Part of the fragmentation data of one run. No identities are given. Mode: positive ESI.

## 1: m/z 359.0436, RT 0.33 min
strong (>30%): 269.0481 359.0434
medium (5-30%): 62.9824 132.0031 199.9904 204.0241 255.0325 257.0482 287.0587 301.0380 315.0538
weak (<5%): 134.0189 138.0524 146.0187 160.0343 226.0063

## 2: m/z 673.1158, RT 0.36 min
strong (>30%): 315.0795 337.0619 381.0253
medium (5-30%): 204.0240 673.1111
weak (<5%): 199.9909 279.0565

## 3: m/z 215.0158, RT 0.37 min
strong (>30%): 215.0160
medium (5-30%): 70.0658 72.0814
weak (<5%): 52.9636 66.9708 80.9482 84.9602 91.9249 107.0009 161.0117 176.9384 203.0103

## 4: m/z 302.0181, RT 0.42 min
strong (>30%): 112.0997
medium (5-30%): 70.0657 72.9377 99.0920 114.9354 116.9511 132.9459 156.0898 157.0059 162.0086 172.0289 186.0451 212.0243 217.0265 229.9982 243.0060 261.0174 302.0198
weak (<5%): 71.9300 90.9481 99.9484 174.0088

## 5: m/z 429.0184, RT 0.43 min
strong (>30%): 287.0547 331.0445
medium (5-30%): 56.9656 136.0620 225.0549 243.0653 269.0454 305.0658 331.0829 349.0550
weak (<5%): 137.0659 199.0749

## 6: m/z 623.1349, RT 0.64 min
strong (>30%): 331.0443
medium (5-30%): 77.0950 77.0994 212.1403 225.0543 243.0647 269.0442 287.0544 305.0644 308.3745
weak (<5%): 53.9798

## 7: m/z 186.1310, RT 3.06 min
strong (>30%): 79.0215 93.0369 163.1146
medium (5-30%): 61.0111 62.9164 75.0266 77.0059 77.0617 79.0711 81.0006 84.9603 95.0162 107.0526 145.1042 175.0316 186.1285

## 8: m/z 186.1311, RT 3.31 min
strong (>30%): 61.0111 79.0215 93.0371 163.1147
medium (5-30%): 75.0266 77.0058 81.0007 84.9600 95.0163 107.0525 145.1043 176.0231 181.1248
weak (<5%): 121.0676 127.0936

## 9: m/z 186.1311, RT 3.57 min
strong (>30%): 61.0111 79.0216 93.0371 163.1148
medium (5-30%): 62.9904 75.0267 77.0059 81.0009 84.9601 95.0163 107.0526 121.0680 127.0939 145.1043 181.1252
weak (<5%): 186.1308

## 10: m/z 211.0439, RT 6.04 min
strong (>30%): 119.9572 137.9673 152.0066
medium (5-30%): 77.0450 118.9606 150.0649 151.0111 168.0766 169.0806 169.9841 187.9948
weak (<5%): 83.9043 93.1068

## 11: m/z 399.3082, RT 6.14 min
strong (>30%): 399.3080
medium (5-30%): 77.0556 115.9644 117.9599 145.8297 287.1240 308.2005 308.2300
weak (<5%): 51.9797 77.0516

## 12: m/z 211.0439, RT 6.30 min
strong (>30%): 119.9571 152.0066
medium (5-30%): 120.9653 137.9675 151.0122 168.0771 169.0809 169.9843 187.9950
weak (<5%): 160.9847

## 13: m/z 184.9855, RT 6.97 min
strong (>30%): 120.9651
medium (5-30%): 77.0753 102.9546 114.9565 116.9719 117.9799 132.9668 143.9807 161.9691
weak (<5%): 115.9645 133.9750 152.9548

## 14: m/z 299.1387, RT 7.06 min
strong (>30%): 299.1383
medium (5-30%): 59.0785 163.9225 190.1947 213.1726 234.8988 271.1436

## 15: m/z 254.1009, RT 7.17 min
strong (>30%): 195.0123 254.1020
medium (5-30%): 53.9572 93.8592 239.1762

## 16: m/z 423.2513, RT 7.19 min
strong (>30%): 173.0109 174.9902 177.0060 189.0058 341.1953 359.2091 377.2191
medium (5-30%): 116.9724 116.9847 131.0007 145.0161 158.9955 167.0374 170.9959 181.0524 185.0115 187.0269 191.0215 195.0684 199.0270 203.0218 223.1001

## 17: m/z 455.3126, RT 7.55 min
strong (>30%): 455.3131
medium (5-30%): 77.0627 77.0666 175.0152 248.9497 272.1678 308.2628

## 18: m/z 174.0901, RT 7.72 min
strong (>30%): 133.0634 174.0899
medium (5-30%): 77.0671 92.0373
weak (<5%): 75.0053 77.0633 90.9974 106.0528 111.0557

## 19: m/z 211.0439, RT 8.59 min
strong (>30%): 152.0065
medium (5-30%): 77.0582 151.0113 168.0766 169.0809 170.0303
weak (<5%): 134.9201 197.9160

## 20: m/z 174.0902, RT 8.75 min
strong (>30%): 133.0634 174.0899
medium (5-30%): 65.0266 77.0501 77.0539 92.0373 105.8644 147.0789 170.9505

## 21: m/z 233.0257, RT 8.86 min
strong (>30%): 87.9776 104.0086 147.0141
medium (5-30%): 83.0609 105.0042 150.0661 151.0694
weak (<5%): 82.0143

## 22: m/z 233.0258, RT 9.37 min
strong (>30%): 87.9774 104.0086
medium (5-30%): 62.9824 63.9789 83.0227 105.0039 147.0138 150.0662 205.0258

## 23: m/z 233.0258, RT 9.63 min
strong (>30%): 87.9775 104.0086
medium (5-30%): 77.0359 83.0607 105.0036 147.0142 150.0663
weak (<5%): 62.9822 151.0694

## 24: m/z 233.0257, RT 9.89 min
strong (>30%): 87.9775 104.0086
medium (5-30%): 77.0269 83.0610 86.1014 98.9242 103.9816 105.0039 147.0139 148.0876 150.0661 151.0697
weak (<5%): 136.0898

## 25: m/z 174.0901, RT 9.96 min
strong (>30%): 174.0897
medium (5-30%): 77.0310 78.9992 92.0373 93.0131 133.0636 133.0900
weak (<5%): 58.9341 64.9781

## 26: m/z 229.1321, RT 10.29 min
strong (>30%): 188.1056
medium (5-30%): 147.0667 147.0789 187.0977

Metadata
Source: Homo sapiens
Mass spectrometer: Q Exactive
This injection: method: C18 reverse phase, ESI positive, Q Exactive; extract: methanol-water (1:1); treatment: anti-inflammatory diet; material: blood plasma; time: visit T1; clinical group: rheumatoid arthritis
Project: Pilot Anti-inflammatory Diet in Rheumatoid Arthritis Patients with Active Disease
